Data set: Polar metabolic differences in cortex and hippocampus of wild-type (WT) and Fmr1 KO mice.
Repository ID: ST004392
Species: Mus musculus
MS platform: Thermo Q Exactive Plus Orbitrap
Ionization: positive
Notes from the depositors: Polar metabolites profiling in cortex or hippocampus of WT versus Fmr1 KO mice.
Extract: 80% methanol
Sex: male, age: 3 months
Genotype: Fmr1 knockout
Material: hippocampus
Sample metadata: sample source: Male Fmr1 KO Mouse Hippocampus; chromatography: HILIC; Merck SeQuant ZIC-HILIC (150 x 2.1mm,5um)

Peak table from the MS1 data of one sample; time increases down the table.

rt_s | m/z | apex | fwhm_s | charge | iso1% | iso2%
699 | 715.869 | 4.6e5 | 12 | - | - | -
699 | 693.781 | 4.6e5 | 16 | - | - | -
699 | 672.849 | 3.2e5 | 20 | - | - | -
699 | 792.426 | 2.9e5 | 13 | - | - | -
699 | 652.941 | 2.7e5 | 16 | - | - | -
699 | 696.123 | 2.4e5 | 12 | - | - | -
699 | 693.876 | 2.1e5 | 12 | - | - | -
699 | 693.468 | 2.1e5 | 15 | - | - | -
699 | 822.145 | 2.0e5 | 16 | - | - | -
699 | 987.584 | 1.3e5 | 12 | - | - | -
699 | 766.171 | 1.2e5 | 10 | - | - | -
699 | 792.068 | 1.1e5 | 12 | - | - | -
700 | 765.205 | 4.7e5 | 17 | - | - | -
700 | 133.097 | 4.3e5 | 20 | - | - | -
700 | 768.065 | 3.0e5 | 10 | - | - | -
700 | 742.633 | 2.6e5 | 13 | - | - | -
700 | 924.538 | 2.4e5 | 16 | - | - | -
700 | 792.853 | 2.2e5 | 7 | - | - | -
700 | 740.133 | 1.9e5 | 17 | - | - | -
700 | 742.431 | 1.8e5 | 16 | - | - | -
700 | 718.544 | 1.6e5 | 12 | - | - | -
702 | 768.169 | 3.5e5 | 13 | - | - | -
702 | 988.291 | 3.2e5 | 7 | - | - | -
702 | 362.985 | 2.9e5 | 25 | - | - | -
702 | 822.072 | 2.9e5 | 17 | - | - | -
702 | 821.775 | 2.2e5 | 12 | - | - | -
703 | 988.348 | 2.8e5 | 16 | - | - | -
703 | 718.612 | 2.6e5 | 17 | - | - | -
703 | 742.464 | 2.4e5 | 20 | - | - | -
703 | 989.114 | 1.5e5 | 12 | - | - | -
703 | 634.430 | 1.3e5 | 13 | - | - | -
704 | 693.498 | 3.4e5 | 22 | - | - | -
704 | 653.029 | 2.7e5 | 15 | - | - | -
704 | 742.497 | 2.0e5 | 17 | - | - | -
704 | 840.398 | 1.7e5 | 13 | - | - | -
704 | 340.063 | 1.6e5 | 22 | - | - | -
704 | 932.774 | 1.2e5 | 10 | - | - | -
706 | 853.652 | 2.4e5 | 20 | - | - | -
706 | 715.355 | 1.1e5 | 12 | - | - | -
707 | 840.550 | 1.5e5 | 17 | - | - | -
707 | 309.095 | 1.3e5 | 54 | - | - | -
707 | 741.199 | 1.1e5 | 13 | - | - | -
707 | 406.145 | 9.2e4 | 10 | - | - | -
709 | 884.681 | 5.7e5 | 6 | - | - | -
709 | 987.523 | 1.4e5 | 16 | - | - | -
709 | 655.381 | 1.4e5 | 12 | - | - | -
709 | 344.974 | 1.1e5 | 13 | - | - | -
710 | 340.019 | 2.1e5 | 17 | - | - | -
712 | 989.054 | 1.4e5 | 31 | - | - | -
712 | 189.135 | 1.3e5 | 22 | - | - | -
712 | 885.051 | 1.1e5 | 9 | - | - | -
712 | 148.060 | 9.9e4 | 38 | - | - | -
713 | 84.081 | 4.8e5 | 25 | - | - | -
713 | 840.451 | 1.9e5 | 23 | - | - | -
713 | 715.837 | 1.5e5 | 9 | - | - | -
713 | 718.577 | 1.5e5 | 13 | - | - | -
713 | 183.110 | 1.1e5 | 19 | - | - | -
715 | 933.441 | 1.7e5 | 20 | - | - | -
715 | 205.118 | 1.5e5 | 17 | - | - | -
715 | 932.830 | 1.3e5 | 34 | - | - | -
715 | 718.709 | 1.2e5 | 15 | - | - | -
716 | 934.164 | 1.5e5 | 61 | - | - | -
716 | 884.368 | 8.0e4 | 22 | - | - | -
718 | 716.161 | 1.8e5 | 10 | - | - | -
718 | 840.349 | 1.3e5 | 6 | - | - | -
718 | 116.107 | 7.1e4 | 12 | - | - | -
719 | 545.964 | 1.4e5 | 22 | - | - | -
719 | 935.049 | 7.7e4 | 10 | - | - | -
722 | 523.998 | 4.8e5 | 20 | - | - | -
722 | 716.128 | 1.7e5 | 12 | - | - | -
723 | 932.775 | 1.6e5 | 9 | - | - | -
723 | 739.965 | 1.3e5 | 10 | - | - | -
723 | 100.025 | 5.7e4 | 10 | - | - | -
725 | 672.634 | 2.2e5 | 7 | - | - | -
725 | 987.642 | 1.3e5 | 51 | - | - | -
725 | 714.642 | 1.2e5 | 29 | - | - | -
725 | 152.057 | 8.8e4 | 67 | - | - | -
725 | 128.107 | 6.5e4 | 13 | - | - | -
726 | 95.086 | 6.4e4 | 32 | - | - | -
726 | 987.461 | 6.4e4 | 15 | - | - | -
726 | 83.015 | 6.1e4 | 32 | - | - | -
728 | 146.980 | 1.1e5 | 36 | - | - | -
731 | 220.925 | 8.0e4 | 32 | - | - | -
732 | 884.682 | 3.0e5 | 32 | - | - | -
732 | 132.089 | 8.0e4 | 45 | - | - | -
734 | 840.498 | 1.5e5 | 22 | - | - | -
735 | 987.582 | 1.0e5 | 31 | - | - | -
735 | 179.126 | 6.0e4 | 18 | - | - | -
737 | 989.934 | 8.4e4 | 16 | - | - | -
738 | 325.160 | 1.1e5 | 16 | - | - | -
739 | 932.884 | 1.0e5 | 15 | - | - | -
739 | 987.758 | 1.0e5 | 7 | - | - | -
739 | 840.647 | 7.5e4 | 15 | - | - | -
739 | 164.930 | 7.4e4 | 38 | - | - | -
739 | 152.071 | 7.4e4 | 51 | - | - | -
741 | 118.123 | 6.7e4 | 18 | - | - | -
741 | 172.116 | 6.7e4 | 25 | - | - | -
744 | 988.878 | 3.0e5 | 13 | - | - | -
744 | 739.799 | 1.2e5 | 10 | - | - | -
747 | 988.348 | 2.4e5 | 28 | - | - | -
